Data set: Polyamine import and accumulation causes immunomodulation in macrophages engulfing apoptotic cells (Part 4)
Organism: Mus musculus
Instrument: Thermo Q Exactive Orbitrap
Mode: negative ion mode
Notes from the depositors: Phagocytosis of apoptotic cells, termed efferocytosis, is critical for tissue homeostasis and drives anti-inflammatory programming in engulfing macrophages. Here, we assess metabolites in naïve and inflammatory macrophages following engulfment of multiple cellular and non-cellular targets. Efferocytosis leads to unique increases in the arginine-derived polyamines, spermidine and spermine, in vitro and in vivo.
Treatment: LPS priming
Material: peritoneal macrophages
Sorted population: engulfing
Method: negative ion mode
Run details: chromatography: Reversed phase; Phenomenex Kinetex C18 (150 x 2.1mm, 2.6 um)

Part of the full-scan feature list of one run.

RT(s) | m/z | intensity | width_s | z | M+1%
153 | 215.057 | 9.3e3 | 6 | - | -
153 | 244.095 | 8.1e3 | 4 | - | -
153 | 303.232 | 1.1e5 | 2 | - | -
153 | 135.944 | 1.6e4 | 40 | - | -
153 | 293.127 | 1.6e4 | 25 | - | -
153 | 140.024 | 1.4e4 | 22 | - | -
153 | 242.115 | 1.0e4 | 5 | - | -
153 | 195.066 | 9.8e3 | 2 | - | -
154 | 886.551 | 1.3e4 | 22 | - | -
154 | 224.068 | 1.2e4 | 16 | - | -
154 | 105.019 | 1.0e4 | 17 | - | -
155 | 329.248 | 3.8e4 | 2 | - | -
155 | 245.115 | 1.2e4 | 5 | - | -
155 | 276.100 | 1.1e4 | 4 | - | -
155 | 183.041 | 1.1e4 | 2 | - | -
155 | 254.079 | 9.0e3 | 4 | - | -
155 | 116.923 | 4.1e4 | 21 | - | -
155 | 391.316 | 2.7e4 | 30 | - | -
155 | 844.605 | 1.2e4 | 6 | - | -
155 | 222.078 | 1.2e4 | 21 | - | -
155 | 789.547 | 1.1e4 | 14 | - | -
155 | 269.115 | 1.0e4 | 8 | - | -
155 | 187.025 | 9.2e3 | 4 | - | -
155 | 169.061 | 9.0e3 | 5 | - | -
155 | 102.955 | 8.5e3 | 4 | - | -
155 | 99.007 | 8.4e3 | 2 | - | -
155 | 257.079 | 7.9e3 | 3 | - | -
156 | 116.932 | 2.8e4 | 8 | - | -
156 | 230.104 | 2.3e4 | 57 | - | -
156 | 114.008 | 1.8e4 | 12 | - | -
156 | 500.278 | 1.7e4 | 4 | - | -
156 | 133.027 | 8.3e3 | 6 | - | -
156 | 248.973 | 1.4e4 | 7 | - | -
156 | 213.077 | 1.2e4 | 4 | - | -
156 | 106.049 | 1.2e4 | 5 | - | -
156 | 311.295 | 1.1e4 | 4 | - | -
156 | 106.051 | 1.5e4 | 12 | - | -
157 | 253.217 | 1.2e5 | 3 | 1 | 20
157 | 240.088 | 1.1e4 | 6 | - | -
157 | 203.104 | 9.9e3 | 6 | - | -
157 | 82.003 | 7.2e3 | 4 | - | -
158 | 188.093 | 6.4e4 | 84 | - | -
158 | 139.061 | 2.5e4 | 63 | - | -
158 | 818.591 | 2.2e4 | 35 | - | -
158 | 224.093 | 2.1e4 | 20 | - | -
158 | 151.014 | 1.9e4 | 19 | - | -
158 | 131.060 | 1.8e4 | 33 | - | -
158 | 137.071 | 1.5e4 | 31 | - | -
158 | 805.578 | 1.5e4 | 23 | - | -
158 | 92.012 | 1.5e4 | 9 | - | -
158 | 201.097 | 1.2e4 | 11 | - | -
158 | 139.069 | 1.0e4 | 13 | - | -
158 | 181.072 | 9.8e3 | 5 | - | -
158 | 271.094 | 9.7e3 | 3 | - | -
158 | 199.098 | 9.4e3 | 3 | - | -
158 | 280.095 | 8.8e3 | 5 | - | -
158 | 123.066 | 3.4e4 | 64 | - | -
158 | 144.043 | 2.5e4 | 25 | - | -
158 | 197.082 | 2.0e4 | 19 | - | -
158 | 124.058 | 1.7e4 | 43 | - | -
158 | 217.072 | 1.7e4 | 50 | - | -
158 | 241.120 | 1.6e4 | 38 | - | -
158 | 179.093 | 1.5e4 | 29 | - | -
158 | 182.056 | 1.3e4 | 12 | - | -
158 | 246.099 | 1.3e4 | 33 | - | -
158 | 242.115 | 1.3e4 | 7 | - | -
158 | 100.022 | 1.2e4 | 2 | - | -
158 | 153.040 | 1.2e4 | 11 | - | -
158 | 124.039 | 1.1e4 | 5 | - | -
158 | 215.057 | 9.2e3 | 4 | - | -
158 | 254.079 | 8.6e3 | 4 | - | -
158 | 170.071 | 1.4e4 | 28 | - | -
158 | 125.045 | 8.4e3 | 7 | - | -
159 | 174.049 | 9.6e3 | 4 | - | -
159 | 176.082 | 1.7e4 | 35 | - | -
159 | 162.085 | 1.0e4 | 18 | - | -
160 | 445.238 | 8.8e3 | 6 | - | -
160 | 149.082 | 2.7e4 | 35 | - | -
161 | 241.217 | 4.6e4 | 3 | - | -
161 | 114.008 | 1.8e4 | 2 | - | -
161 | 175.098 | 1.8e4 | 31 | - | -
161 | 92.012 | 1.6e4 | 6 | - | -
161 | 192.088 | 1.5e4 | 43 | - | -
161 | 139.025 | 1.1e4 | 2 | - | -
161 | 169.061 | 1.1e4 | 5 | - | -
161 | 122.047 | 1.0e4 | 3 | - | -
161 | 362.285 | 1.0e4 | 5 | - | -
161 | 147.074 | 1.2e4 | 8 | - | -
162 | 267.100 | 1.5e4 | 7 | - | -
162 | 269.115 | 1.4e4 | 2 | - | -
162 | 830.590 | 1.2e4 | 8 | - | -
162 | 267.111 | 1.1e4 | 18 | - | -
162 | 509.361 | 1.1e4 | 3 | - | -
162 | 253.103 | 9.6e3 | 4 | - | -
162 | 202.036 | 8.9e3 | 4 | - | -
162 | 885.549 | 2.9e4 | 19 | - | -
162 | 218.104 | 2.4e4 | 25 | - | -
162 | 168.040 | 1.4e4 | 33 | - | -
162 | 270.110 | 1.4e4 | 21 | - | -
162 | 520.392 | 1.3e4 | 4 | - | -
162 | 205.965 | 1.1e4 | 8 | - | -
162 | 168.030 | 1.0e4 | 6 | - | -
162 | 190.036 | 9.1e3 | 4 | - | -
162 | 137.082 | 1.3e4 | 26 | - | -
162 | 174.085 | 1.3e4 | 20 | - | -
162 | 221.121 | 1.2e4 | 4 | - | -
162 | 162.049 | 1.2e4 | 17 | - | -
162 | 271.094 | 9.5e3 | 3 | - | -
163 | 280.095 | 1.1e4 | 2 | - | -
163 | 192.077 | 2.0e4 | 21 | - | -
163 | 788.544 | 1.9e4 | 40 | - | -
163 | 214.109 | 1.9e4 | 28 | - | -
163 | 114.008 | 1.8e4 | 8 | - | -
163 | 226.109 | 1.7e4 | 37 | - | -
163 | 253.120 | 1.7e4 | 28 | - | -
163 | 145.059 | 1.6e4 | 44 | - | -
163 | 242.104 | 1.5e4 | 23 | - | -
163 | 99.007 | 1.0e4 | 4 | - | -
163 | 96.027 | 9.3e3 | 8 | - | -
164 | 241.217 | 1.0e5 | 2 | 1 | 14
164 | 305.248 | 5.4e4 | 2 | - | -
164 | 182.949 | 1.2e4 | 10 | - | -
164 | 214.084 | 1.2e4 | 4 | - | -
164 | 181.072 | 1.1e4 | 5 | - | -
164 | 203.076 | 8.4e3 | 5 | - | -
164 | 140.985 | 1.4e4 | 23 | - | -
164 | 92.012 | 1.3e4 | 3 | - | -
164 | 176.065 | 1.3e4 | 39 | - | -
164 | 70.011 | 1.1e4 | 3 | - | -
164 | 844.606 | 1.1e4 | 4 | - | -
164 | 124.039 | 9.4e3 | 2 | - | -
165 | 168.077 | 1.1e4 | 5 | - | -
165 | 254.079 | 9.1e3 | 4 | - | -
165 | 178.080 | 1.2e4 | 8 | - | -
165 | 71.012 | 1.1e4 | 4 | - | -
166 | 248.973 | 1.1e4 | 3 | - | -
166 | 267.233 | 1.9e4 | 4 | - | -
166 | 150.041 | 9.3e3 | 2 | - | -
166 | 199.098 | 8.8e3 | 4 | - | -
167 | 116.932 | 2.9e4 | 10 | - | -
167 | 147.074 | 1.2e4 | 2 | - | -
167 | 141.066 | 1.3e4 | 25 | - | -
167 | 242.079 | 1.2e4 | 5 | - | -
167 | 137.890 | 1.1e4 | 14 | - | -
167 | 122.023 | 1.0e4 | 4 | - | -
167 | 157.122 | 8.2e3 | 5 | - | -
167 | 119.007 | 7.8e3 | 4 | - | -
168 | 153.867 | 1.6e4 | 31 | - | -
168 | 269.115 | 1.3e4 | 6 | - | -
168 | 229.120 | 9.5e3 | 4 | - | -
168 | 167.020 | 1.4e4 | 3 | - | -
168 | 131.024 | 1.1e4 | 7 | - | -
168 | 276.100 | 1.1e4 | 7 | - | -
168 | 148.033 | 1.1e4 | 5 | - | -
168 | 162.049 | 9.7e3 | 9 | - | -
168 | 183.041 | 9.6e3 | 2 | - | -
168 | 126.066 | 1.6e4 | 31 | - | -
168 | 207.088 | 1.4e4 | 36 | - | -
168 | 249.089 | 1.3e4 | 20 | - | -
168 | 172.025 | 1.1e4 | 4 | - | -
168 | 129.019 | 1.0e4 | 3 | - | -
168 | 830.589 | 1.0e4 | 2 | - | -
168 | 509.360 | 1.0e4 | 5 | - | -
168 | 140.938 | 1.0e4 | 3 | - | -
169 | 331.264 | 3.7e4 | 2 | - | -
169 | 108.046 | 2.3e4 | 3 | - | -
169 | 201.041 | 1.1e4 | 5 | - | -
169 | 147.019 | 1.1e4 | 2 | - | -
170 | 248.973 | 1.2e4 | 5 | - | -
170 | 118.023 | 1.3e4 | 13 | - | -
170 | 244.083 | 1.9e4 | 43 | - | -
170 | 122.046 | 1.3e4 | 7 | - | -
170 | 148.025 | 1.1e4 | 5 | - | -
172 | 116.932 | 2.7e4 | 16 | - | -
172 | 844.606 | 1.3e4 | 3 | - | -
172 | 195.067 | 1.3e4 | 17 | - | -
172 | 240.088 | 1.3e4 | 10 | - | -
172 | 234.099 | 9.4e3 | 3 | - | -
172 | 114.008 | 2.4e4 | 8 | - | -
172 | 280.095 | 1.2e4 | 6 | - | -
172 | 220.083 | 1.7e4 | 43 | - | -
172 | 147.055 | 1.5e4 | 32 | - | -
172 | 267.111 | 1.3e4 | 3 | - | -
172 | 147.074 | 1.2e4 | 5 | - | -
172 | 257.079 | 1.1e4 | 2 | - | -
172 | 181.072 | 1.0e4 | 3 | - | -
173 | 155.045 | 1.6e4 | 33 | - | -
173 | 140.985 | 1.4e4 | 3 | - | -
173 | 150.041 | 1.3e4 | 2 | - | -
173 | 108.046 | 2.7e4 | 4 | - | -
173 | 114.029 | 9.8e3 | 3 | - | -
173 | 243.099 | 4.0e4 | 76 | - | -
173 | 305.126 | 1.5e4 | 8 | - | -
173 | 106.051 | 1.5e4 | 17 | - | -
173 | 115.075 | 1.2e4 | 6 | - | -
173 | 362.285 | 9.8e3 | 3 | - | -
174 | 96.044 | 1.4e4 | 34 | - | -
174 | 242.115 | 1.3e4 | 5 | - | -
175 | 257.115 | 1.6e4 | 44 | - | -
175 | 165.985 | 1.4e4 | 6 | - | -
